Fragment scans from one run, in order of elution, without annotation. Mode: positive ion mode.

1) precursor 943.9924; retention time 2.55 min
943.993 / 999
527.639 / 84
248.882 / 76
579.744 / 75
676.294 / 75
682.799 / 67
612.827 / 60
665.809 / 60
814.797 / 60
845.927 / 59
802.779 / 54
681.067 / 54
592.790 / 52
564.877 / 50
684.850 / 50
714.601 / 48
733.824 / 48
636.649 / 45
809.937 / 45
400.760 / 44
508.679 / 44
562.770 / 44

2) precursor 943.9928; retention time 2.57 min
943.992 / 999
339.148 / 135
756.890 / 113
451.480 / 108
704.861 / 98
604.058 / 94
529.897 / 93
804.179 / 90
246.076 / 87
787.139 / 87
522.883 / 86
365.003 / 82
761.451 / 80
688.893 / 74
674.810 / 71
632.964 / 67
687.908 / 65
649.859 / 64
712.772 / 63
724.759 / 61
790.656 / 60
855.853 / 60

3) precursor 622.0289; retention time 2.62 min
622.024 / 999
540.013 / 206
404.928 / 92
484.967 / 91
359.997 / 89
474.904 / 80
329.976 / 73
485.432 / 70
514.863 / 57
386.980 / 55
415.972 / 55
430.021 / 55
485.099 / 55
458.834 / 50
549.845 / 47
523.187 / 40
544.824 / 34
581.771 / 31

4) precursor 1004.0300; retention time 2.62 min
943.996 / 999
707.024 / 272
860.844 / 165
677.745 / 135
476.819 / 127
704.230 / 123
725.415 / 116
944.984 / 114
638.726 / 106
413.261 / 100
649.746 / 98
805.955 / 98
834.873 / 98
538.807 / 94
731.724 / 94
845.683 / 94
900.058 / 94
828.023 / 88
842.722 / 88
777.828 / 86
586.834 / 84
738.953 / 84

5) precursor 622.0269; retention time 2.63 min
622.032 / 999
477.997 / 195
540.029 / 120
357.069 / 113
422.867 / 108
475.991 / 99
358.854 / 97
450.042 / 97
268.922 / 93
468.931 / 84
329.968 / 81
265.204 / 80
295.171 / 73
336.792 / 71
431.164 / 71
384.813 / 69
552.256 / 63
260.131 / 62
388.994 / 62
450.822 / 59
527.793 / 59
475.944 / 58

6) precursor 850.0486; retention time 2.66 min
807.998 / 999
808.991 / 135
578.799 / 97
755.015 / 94
813.130 / 91
762.989 / 88
637.067 / 71
678.173 / 71
495.919 / 67
305.241 / 65
707.888 / 65
669.830 / 61
560.988 / 60
631.636 / 60
824.729 / 58
559.735 / 57
616.771 / 56
618.753 / 55
649.856 / 55
643.040 / 51
616.715 / 47
592.734 / 46

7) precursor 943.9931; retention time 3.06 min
943.988 / 999
234.090 / 175
314.113 / 146
413.264 / 128
790.669 / 128
699.888 / 108
777.813 / 97
631.078 / 96
399.195 / 93
574.840 / 90
748.789 / 88
703.815 / 84
762.311 / 81
644.992 / 80
426.825 / 76
514.704 / 74
686.904 / 70
824.961 / 67
733.867 / 66
579.027 / 63
737.687 / 60
613.911 / 59

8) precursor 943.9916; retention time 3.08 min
943.990 / 999
859.039 / 111
480.860 / 100
865.664 / 97
358.831 / 94
576.859 / 92
759.783 / 87
702.802 / 85
772.838 / 78
460.819 / 75
604.165 / 75
233.120 / 72
771.852 / 66
676.996 / 65
686.661 / 64
548.726 / 59
705.023 / 59
940.370 / 48
920.469 / 46
811.849 / 42
896.817 / 39

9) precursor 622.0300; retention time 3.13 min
622.027 / 999
540.003 / 203
387.907 / 175
369.025 / 163
450.894 / 145
252.902 / 118
599.754 / 116
485.561 / 115
415.978 / 114
393.962 / 113
292.024 / 105
434.433 / 102
251.140 / 101
314.839 / 98
461.889 / 96
363.018 / 94
324.936 / 93
414.895 / 87
525.803 / 87
338.945 / 85
456.892 / 84
491.990 / 75

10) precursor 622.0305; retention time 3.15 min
413.966 / 999
506.781 / 950
508.193 / 820
516.809 / 796
415.988 / 772
427.910 / 706
239.023 / 682
411.037 / 682
350.992 / 642
452.875 / 642
424.881 / 625
450.821 / 585
537.286 / 536
408.959 / 520
476.019 / 512
490.788 / 487
584.819 / 487
389.993 / 479
432.655 / 479
566.878 / 479
433.983 / 471
529.069 / 471

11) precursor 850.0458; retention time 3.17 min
808.004 / 999
808.982 / 286
809.988 / 136
809.040 / 134
624.819 / 131
549.325 / 114
618.076 / 110
598.896 / 109
582.239 / 103
662.061 / 103
676.035 / 100
532.159 / 98
611.073 / 98
774.384 / 90
640.842 / 88
742.919 / 88
789.898 / 88
466.943 / 86
583.958 / 86
608.815 / 84
678.899 / 83
642.060 / 79

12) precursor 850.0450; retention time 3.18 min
808.003 / 999
808.995 / 163
602.838 / 137
244.927 / 118
639.893 / 117
697.058 / 116
538.800 / 108
407.946 / 94
809.040 / 94
480.086 / 90
808.082 / 90
638.861 / 88
521.893 / 84
809.238 / 84
638.123 / 80
474.827 / 73
655.805 / 72
722.837 / 72
390.887 / 69
506.985 / 68
601.914 / 68
734.936 / 65

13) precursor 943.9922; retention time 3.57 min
943.998 / 999
758.864 / 145
727.026 / 129
317.165 / 125
675.828 / 120
618.558 / 119
598.794 / 112
728.952 / 111
357.129 / 108
833.672 / 106
599.002 / 105
710.686 / 105
620.866 / 94
572.594 / 89
556.927 / 78
732.986 / 75
676.073 / 74
592.131 / 65
293.165 / 59
393.067 / 55
641.004 / 54
770.089 / 52

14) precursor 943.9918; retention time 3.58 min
943.988 / 999
515.875 / 205
672.391 / 147
852.564 / 130
600.923 / 122
697.938 / 120
647.437 / 115
816.930 / 113
703.657 / 107
703.192 / 103
213.035 / 100
621.821 / 98
683.687 / 98
745.045 / 98
676.809 / 91
934.479 / 91
690.334 / 90
561.046 / 88
541.101 / 86
528.617 / 78
770.000 / 71
703.619 / 69

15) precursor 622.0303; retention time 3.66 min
622.028 / 999
558.016 / 265
540.010 / 210
507.460 / 155
517.131 / 142
322.902 / 121
348.837 / 117
349.010 / 117
455.981 / 111
473.902 / 111
402.851 / 110
389.026 / 102
294.924 / 96
399.259 / 95
227.946 / 89
610.767 / 89
378.924 / 84
445.767 / 80
370.951 / 72
465.031 / 72
549.776 / 71
467.157 / 70

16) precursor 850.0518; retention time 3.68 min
807.999 / 999
809.000 / 218
522.976 / 194
809.067 / 179
362.007 / 175
406.914 / 154
680.727 / 146
676.984 / 144
473.164 / 142
573.011 / 142
543.017 / 137
644.876 / 137
710.821 / 135
520.921 / 129
409.972 / 127
318.955 / 116
336.084 / 116
676.019 / 114
620.831 / 110
567.107 / 104
649.987 / 103
613.855 / 97

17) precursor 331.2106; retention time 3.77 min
331.208 / 999
329.195 / 254
270.114 / 217
267.051 / 213
199.014 / 176
248.152 / 168
229.974 / 150
312.947 / 150
273.164 / 129
313.213 / 123
288.878 / 119
269.119 / 53

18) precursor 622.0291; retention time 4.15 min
622.035 / 999
486.436 / 130
232.946 / 127
359.030 / 126
430.867 / 123
462.412 / 120
590.002 / 105
227.988 / 103
374.819 / 103
247.941 / 96
233.939 / 78
402.450 / 76
385.298 / 75
388.931 / 75
403.987 / 75
575.003 / 75
508.969 / 69
375.943 / 68
487.933 / 66
477.989 / 65
356.767 / 63
368.070 / 60

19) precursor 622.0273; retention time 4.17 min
622.033 / 999
558.018 / 234
478.010 / 199
376.839 / 146
362.001 / 130
433.459 / 113
465.917 / 113
442.310 / 110
410.871 / 109
458.844 / 104
300.961 / 101
347.972 / 87
273.004 / 86
540.008 / 86
351.270 / 80
349.939 / 79
464.950 / 77
411.973 / 76
293.851 / 70
522.789 / 69
263.876 / 65
332.839 / 64

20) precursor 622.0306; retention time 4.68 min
622.030 / 999
462.741 / 143
323.970 / 114
363.918 / 108
375.211 / 98
287.966 / 95
400.190 / 95
605.135 / 95
419.078 / 92
342.906 / 89
498.871 / 89
345.114 / 82
446.969 / 81
461.981 / 79
482.842 / 78
450.936 / 75
558.618 / 75
572.225 / 75
558.001 / 73
400.771 / 69
455.991 / 69
522.989 / 67

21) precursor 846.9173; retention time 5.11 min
808.000 / 999
341.804 / 193
599.293 / 189
700.833 / 183
397.056 / 150
472.180 / 150
829.009 / 150
419.034 / 146
632.996 / 140
606.914 / 138
563.011 / 127
252.018 / 125
559.730 / 119
375.000 / 111
669.111 / 107
232.962 / 105
566.695 / 103
251.964 / 101
540.807 / 101
668.793 / 97
239.031 / 95
499.025 / 95

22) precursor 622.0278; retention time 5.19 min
622.029 / 999
475.985 / 188
377.898 / 125
565.136 / 117
380.707 / 105
506.116 / 99
363.975 / 96
503.138 / 90
435.905 / 86
504.993 / 85
369.905 / 84
407.032 / 83
539.999 / 82
453.544 / 74
472.796 / 71
285.968 / 70
530.786 / 68
558.000 / 67
559.015 / 65
460.713 / 61
390.921 / 60
248.904 / 59

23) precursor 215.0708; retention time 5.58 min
184.111 / 999
212.111 / 879
171.537 / 572
170.022 / 415

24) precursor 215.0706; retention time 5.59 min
212.105 / 999
204.071 / 964
176.105 / 769
199.037 / 494

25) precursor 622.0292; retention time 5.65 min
622.026 / 999
540.008 / 270
619.275 / 210
411.008 / 185
370.993 / 166
413.347 / 155
482.001 / 153
526.981 / 144
267.215 / 127
368.837 / 123
377.009 / 121
379.928 / 114
451.848 / 110
435.730 / 108
578.888 / 106
477.987 / 104
540.956 / 102
471.038 / 98
528.413 / 98
518.875 / 95
546.979 / 85
249.017 / 79

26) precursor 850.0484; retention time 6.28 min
808.008 / 999
808.992 / 342
344.314 / 161
751.066 / 154
442.389 / 140
629.057 / 137
753.753 / 131
519.272 / 128
234.978 / 124
460.986 / 124
699.087 / 121
848.444 / 119
712.561 / 117
462.858 / 110
766.950 / 106
761.944 / 105
811.012 / 105
716.988 / 96
646.217 / 92
750.947 / 90
593.728 / 89
660.940 / 89

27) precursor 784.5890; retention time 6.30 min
184.073 / 999
575.498 / 209
412.767 / 186
542.170 / 163
565.036 / 152
620.935 / 146
361.897 / 139
485.034 / 139
646.674 / 137
667.098 / 133
292.102 / 131
661.172 / 131
382.017 / 127
503.693 / 122
557.795 / 122
625.009 / 122
562.933 / 120
477.253 / 116
590.010 / 116
612.051 / 112
684.655 / 106
730.648 / 101

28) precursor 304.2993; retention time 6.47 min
212.238 / 999
304.302 / 539
263.078 / 80
249.279 / 78
284.826 / 51

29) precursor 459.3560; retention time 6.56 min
459.354 / 999
220.048 / 113
233.156 / 94
286.203 / 89
291.113 / 80
175.038 / 77
337.090 / 74
351.242 / 68
252.934 / 66
245.021 / 63
269.983 / 63
301.143 / 60

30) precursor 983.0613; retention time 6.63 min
922.006 / 999
261.168 / 228
554.846 / 194
696.606 / 188
911.534 / 184
857.006 / 182
566.300 / 180
438.269 / 178
556.403 / 157
915.042 / 149
797.355 / 145
922.430 / 139
717.022 / 135
854.098 / 129
922.065 / 121
405.887 / 119
922.981 / 113
854.966 / 111
966.077 / 109
436.245 / 107
683.912 / 105
803.320 / 105

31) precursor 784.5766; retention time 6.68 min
184.075 / 999
600.499 / 237
583.015 / 196
439.943 / 187
549.490 / 175
593.081 / 175
452.973 / 173
435.117 / 160
644.978 / 147
543.851 / 140
490.738 / 136
720.063 / 134
716.961 / 130
334.987 / 127
766.030 / 123
337.097 / 121
577.681 / 119
185.070 / 116
359.896 / 114
520.730 / 107
570.901 / 105
669.342 / 105

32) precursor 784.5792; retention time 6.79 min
184.073 / 999
575.503 / 179
520.355 / 159
342.113 / 149
516.132 / 133
484.490 / 116
263.247 / 113
300.869 / 112
510.653 / 109
766.450 / 107
606.242 / 106
535.467 / 104
730.998 / 97
184.129 / 95
503.330 / 95
644.767 / 95
603.482 / 88
613.045 / 86
752.605 / 86
365.149 / 82
599.499 / 82
627.975 / 79

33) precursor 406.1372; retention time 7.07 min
225.043 / 999
299.062 / 589
223.063 / 382
207.032 / 288
227.022 / 242
281.049 / 229
300.060 / 158
282.059 / 139
224.066 / 136
276.963 / 82
228.998 / 81
226.042 / 78
283.045 / 59
191.001 / 56
228.023 / 54
222.977 / 49
209.012 / 48
301.095 / 46
301.056 / 44
268.011 / 43
323.260 / 42
243.049 / 41

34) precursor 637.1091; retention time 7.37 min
637.108 / 999
184.073 / 353
621.342 / 198
326.275 / 196
577.436 / 182
621.092 / 155
365.123 / 143
276.059 / 129
502.454 / 129
357.930 / 127
475.217 / 121
288.001 / 115
538.049 / 113
401.923 / 107
534.954 / 107
359.038 / 103
417.034 / 103
635.017 / 103
426.012 / 99
617.348 / 99
630.704 / 99
326.771 / 97

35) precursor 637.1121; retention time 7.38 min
637.112 / 999
576.039 / 139
221.196 / 132
517.105 / 128
425.173 / 119
635.506 / 119
599.268 / 116
256.816 / 106
460.495 / 105
269.982 / 102
326.960 / 102
395.084 / 102
268.997 / 99
353.317 / 98
488.207 / 98
345.976 / 96
346.975 / 95
346.994 / 93
565.064 / 88
598.900 / 88
447.831 / 86
521.458 / 80

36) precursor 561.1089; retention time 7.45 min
561.105 / 999
225.059 / 212
277.209 / 203
392.010 / 189
196.853 / 180
256.980 / 162
260.806 / 155
302.071 / 130
355.060 / 128
492.213 / 121
348.920 / 115
358.069 / 113
437.276 / 104
461.226 / 104
298.937 / 101
438.119 / 101
500.251 / 99
202.976 / 95
502.384 / 92
314.719 / 90
309.204 / 86
468.081 / 86

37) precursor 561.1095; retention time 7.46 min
561.109 / 999
303.086 / 142
361.320 / 140
325.275 / 137
333.003 / 128
367.270 / 109
298.992 / 108
290.929 / 102
227.040 / 101
362.089 / 96
418.918 / 95
309.201 / 92
471.075 / 92
515.315 / 92
458.975 / 75
310.028 / 68
356.723 / 67
285.933 / 64
380.791 / 61
316.762 / 58
371.163 / 51

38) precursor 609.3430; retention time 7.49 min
609.339 / 999
318.763 / 77
307.264 / 70
495.088 / 70
467.372 / 66
233.997 / 63
339.215 / 63
505.010 / 62
265.253 / 62
274.973 / 62
576.719 / 61
254.818 / 60
607.354 / 56
578.239 / 52
484.050 / 51
198.152 / 48
419.110 / 48
513.056 / 45
317.200 / 39
603.862 / 34
607.193 / 34
607.317 / 33

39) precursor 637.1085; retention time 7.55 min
637.110 / 999
360.024 / 128
620.124 / 80
225.058 / 72
339.217 / 56
226.950 / 53
390.749 / 53
239.083 / 52
361.018 / 52
527.127 / 52
498.895 / 50
548.989 / 50
356.079 / 50
621.102 / 49
461.849 / 48
224.071 / 46
417.020 / 46
286.005 / 44
355.058 / 41
635.405 / 41
358.293 / 39
478.977 / 39

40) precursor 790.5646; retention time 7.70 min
184.073 / 999
575.506 / 413
788.608 / 269
577.525 / 210
758.554 / 152
478.000 / 143
653.765 / 128
678.743 / 127
730.472 / 125
468.385 / 120
256.957 / 107
602.510 / 105
708.961 / 105
700.226 / 103
463.203 / 102
466.166 / 102
669.951 / 97
325.285 / 92
536.478 / 90
710.769 / 90
464.211 / 88
579.508 / 88

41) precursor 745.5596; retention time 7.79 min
603.533 / 999
604.536 / 384
601.509 / 288
184.072 / 269
605.527 / 196
418.994 / 150
616.318 / 150
355.210 / 143
307.280 / 138
300.055 / 131
742.523 / 131
191.002 / 127
404.859 / 127
562.490 / 121
393.863 / 117
469.285 / 115
742.444 / 115
350.270 / 107
201.830 / 105
561.504 / 103
539.706 / 98
266.254 / 93

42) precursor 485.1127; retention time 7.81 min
485.107 / 999
227.037 / 473
283.041 / 427
268.993 / 343
299.058 / 305
229.017 / 285
483.345 / 281
225.042 / 237
267.027 / 190
302.103 / 174
284.065 / 159
301.056 / 157
209.012 / 144
228.021 / 144
248.007 / 141
364.841 / 133
371.189 / 133
359.081 / 131
250.981 / 122
366.901 / 122
343.007 / 117
285.034 / 115

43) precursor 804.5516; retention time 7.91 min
621.484 / 999
623.491 / 652
717.435 / 627
804.545 / 545
745.479 / 514
746.484 / 396
619.461 / 275
599.492 / 273
747.499 / 228
601.514 / 205
229.989 / 170
222.875 / 167
184.074 / 165
531.174 / 158
208.002 / 156
453.194 / 153
603.518 / 153
717.570 / 146
622.486 / 144
622.526 / 144
380.819 / 137
801.648 / 137

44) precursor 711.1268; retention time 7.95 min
711.127 / 999
707.383 / 881
709.402 / 623
708.401 / 566
573.469 / 354
515.949 / 340
636.992 / 322
265.264 / 315
680.857 / 294
240.093 / 272
324.065 / 269
519.282 / 269
478.005 / 258
328.082 / 251
419.980 / 233
493.757 / 229
415.044 / 226
414.335 / 211
505.344 / 200
696.984 / 200
271.238 / 183
284.988 / 183

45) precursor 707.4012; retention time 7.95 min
707.404 / 999
221.121 / 168
339.276 / 133
225.043 / 131
618.651 / 131
250.086 / 127
341.018 / 126
339.967 / 124
461.948 / 124
688.477 / 119
451.063 / 117
444.953 / 114
293.209 / 104
562.496 / 104
299.058 / 102
360.031 / 100
430.671 / 100
705.581 / 97
563.500 / 90
502.118 / 88
300.063 / 87
610.097 / 82

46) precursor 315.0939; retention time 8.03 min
283.031 / 999
266.999 / 801
225.043 / 712
299.063 / 679
301.058 / 321
284.033 / 313
268.000 / 300
300.061 / 289
227.019 / 267
265.021 / 237
281.049 / 236
248.989 / 217
285.025 / 193
227.040 / 154
226.043 / 150
268.981 / 127
266.022 / 111
192.983 / 108
228.023 / 105
286.011 / 97
207.034 / 79
209.011 / 74

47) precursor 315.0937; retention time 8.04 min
283.031 / 999
267.000 / 801
299.060 / 599
225.042 / 372
284.034 / 341
300.060 / 340
265.023 / 306
281.053 / 262
282.060 / 233
268.004 / 172
227.034 / 170
301.064 / 150
229.035 / 143
228.021 / 142
228.044 / 137
248.991 / 129
266.024 / 125
268.992 / 125
267.056 / 103
269.990 / 98
226.054 / 96
258.971 / 92

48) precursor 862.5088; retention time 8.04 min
804.552 / 999
745.473 / 718
805.551 / 616
600.501 / 351
599.499 / 309
621.486 / 301
806.557 / 242
747.483 / 202
746.479 / 182
622.488 / 142
601.515 / 131
262.052 / 109
340.280 / 88
301.199 / 84
603.533 / 82
705.032 / 79
548.234 / 76
575.522 / 75
578.252 / 70
621.554 / 68
712.435 / 68
746.548 / 67

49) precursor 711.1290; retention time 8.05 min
711.126 / 999
388.240 / 121
347.979 / 115
415.032 / 110
224.047 / 102
417.026 / 97
226.051 / 96
467.325 / 96
285.157 / 85
240.228 / 84
416.053 / 84
358.060 / 77
625.251 / 72
591.028 / 68
413.342 / 67
299.072 / 66
377.985 / 66
343.976 / 65
345.969 / 65
587.021 / 65
357.067 / 63
228.041 / 61

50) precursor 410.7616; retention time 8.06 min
337.206 / 999
319.196 / 514
338.204 / 187
191.179 / 166
245.240 / 143
339.222 / 114
339.249 / 101
349.230 / 97
355.222 / 90
337.278 / 87
357.221 / 86
335.181 / 81
392.281 / 81
356.227 / 68
293.213 / 53
340.848 / 50
318.898 / 43
318.387 / 37

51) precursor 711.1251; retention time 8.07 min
711.124 / 999
575.498 / 163
469.335 / 147
356.078 / 136
360.036 / 124
415.040 / 115
435.219 / 112
378.252 / 93
338.196 / 92
497.135 / 89
420.991 / 84
429.095 / 80
261.215 / 78
335.253 / 75
418.145 / 71
490.054 / 71
225.046 / 70
419.033 / 70
225.070 / 68
491.044 / 66
185.100 / 60
300.057 / 56

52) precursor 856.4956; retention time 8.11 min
502.330 / 999
856.495 / 775
503.328 / 761
576.248 / 574
283.017 / 531
599.504 / 499
578.247 / 423
600.519 / 352
577.253 / 321
504.342 / 265
575.493 / 261
576.511 / 255
804.548 / 253
572.263 / 249
745.476 / 216
621.488 / 211
212.926 / 207
747.491 / 203
284.014 / 201
697.129 / 193
821.526 / 191
370.713 / 185

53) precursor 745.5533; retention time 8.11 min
603.533 / 999
604.545 / 341
184.074 / 283
601.511 / 242
600.507 / 208
605.550 / 201
265.245 / 125
638.281 / 115
340.294 / 112
594.021 / 110
711.457 / 110
224.006 / 98
602.539 / 98
238.948 / 96
266.248 / 96
606.545 / 96
337.267 / 83
356.843 / 83
421.280 / 83
376.316 / 82
307.277 / 79
319.278 / 79

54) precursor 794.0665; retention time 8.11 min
184.074 / 999
782.568 / 665
621.492 / 306
599.512 / 289
577.513 / 279
745.475 / 258
606.559 / 174
746.486 / 165
662.414 / 157
604.530 / 156
712.413 / 144
756.429 / 135
495.031 / 130
646.579 / 129
598.996 / 124
185.074 / 120
575.495 / 118
784.581 / 118
627.625 / 117
387.915 / 111
712.568 / 109
337.199 / 103

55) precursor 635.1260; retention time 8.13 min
635.126 / 999
357.070 / 266
356.076 / 225
285.008 / 171
355.065 / 171
361.034 / 136
299.100 / 123
300.063 / 118
373.248 / 117
299.069 / 112
288.038 / 105
301.057 / 102
449.294 / 102
337.207 / 94
226.003 / 88
282.055 / 88
313.185 / 87
373.091 / 80
363.067 / 79
343.018 / 77
302.073 / 76
359.060 / 76

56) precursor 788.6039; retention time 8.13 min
184.073 / 999
185.075 / 234
575.503 / 109
186.080 / 93
577.519 / 79
576.502 / 72
711.444 / 43
239.238 / 38
621.486 / 38
603.526 / 36
786.591 / 32
179.140 / 32
522.348 / 30
350.275 / 30
188.085 / 28
396.943 / 28
471.341 / 26
505.330 / 26
510.105 / 26
587.489 / 26
732.497 / 26
160.994 / 25

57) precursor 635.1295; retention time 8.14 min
635.124 / 999
358.064 / 121
356.075 / 113
357.072 / 108
227.040 / 106
286.015 / 91
271.972 / 81
285.004 / 80
226.039 / 76
433.055 / 72
223.059 / 66
297.094 / 66
355.078 / 66
300.073 / 61
434.094 / 57
501.156 / 57
295.888 / 54
301.073 / 51
427.312 / 51
359.094 / 51
373.231 / 51
633.024 / 50

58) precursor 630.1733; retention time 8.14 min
355.069 / 999
223.062 / 953
299.062 / 778
359.030 / 577
356.075 / 538
300.063 / 353
225.044 / 269
429.090 / 240
282.046 / 195
285.005 / 169
301.062 / 167
357.067 / 165
227.026 / 162
226.045 / 126
374.090 / 124
281.053 / 116
594.247 / 113
325.235 / 106
324.982 / 102
388.988 / 102
603.523 / 102
429.202 / 101

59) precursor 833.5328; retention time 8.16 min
575.498 / 999
804.550 / 451
576.512 / 373
745.481 / 346
805.556 / 262
778.576 / 254
577.510 / 201
263.257 / 153
746.480 / 148
747.478 / 147
806.567 / 128
573.506 / 121
257.960 / 112
478.332 / 111
781.570 / 110
317.060 / 100
599.518 / 100
810.813 / 95
693.496 / 94
507.193 / 90
805.604 / 89
503.319 / 88

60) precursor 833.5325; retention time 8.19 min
575.496 / 999
804.552 / 750
576.501 / 353
746.486 / 337
745.491 / 292
805.555 / 281
600.511 / 220
599.501 / 149
750.978 / 149
279.179 / 148
806.560 / 146
577.516 / 141
293.132 / 114
754.270 / 114
615.548 / 112
650.518 / 112
651.513 / 112
719.465 / 112
597.474 / 111
312.232 / 109
692.960 / 108
473.215 / 103

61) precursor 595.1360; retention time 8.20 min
299.062 / 999
300.055 / 259
281.048 / 253
227.026 / 172
355.073 / 169
224.066 / 168
287.008 / 166
223.056 / 146
285.007 / 141
357.055 / 121
592.260 / 102
373.070 / 101
225.045 / 97
283.045 / 95
171.096 / 90
270.975 / 88
302.060 / 86
319.192 / 82
445.064 / 82
495.796 / 82
229.024 / 78
356.071 / 78

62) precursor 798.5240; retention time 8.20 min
599.501 / 999
184.075 / 411
600.505 / 320
502.329 / 256
263.226 / 230
601.515 / 218
431.179 / 181
624.500 / 172
787.488 / 165
264.280 / 164
795.757 / 153
711.461 / 145
559.811 / 143
467.197 / 141
321.095 / 136
517.312 / 121
393.207 / 119
570.054 / 114
359.332 / 112
688.025 / 107
350.272 / 106
638.481 / 106

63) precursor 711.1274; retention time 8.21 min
711.128 / 999
416.035 / 91
356.077 / 59
360.024 / 53
694.104 / 53
509.090 / 52
359.030 / 51
344.981 / 49
390.197 / 49
362.035 / 46
361.024 / 45
303.889 / 45
695.137 / 45
707.378 / 44
502.341 / 42
672.514 / 42
359.059 / 41
651.471 / 41
637.526 / 40
225.051 / 37
296.975 / 37
575.484 / 36

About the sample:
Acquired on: maXis
Run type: blank
Method: C18 reversed phase, ESI, maXis Q-TOF
Data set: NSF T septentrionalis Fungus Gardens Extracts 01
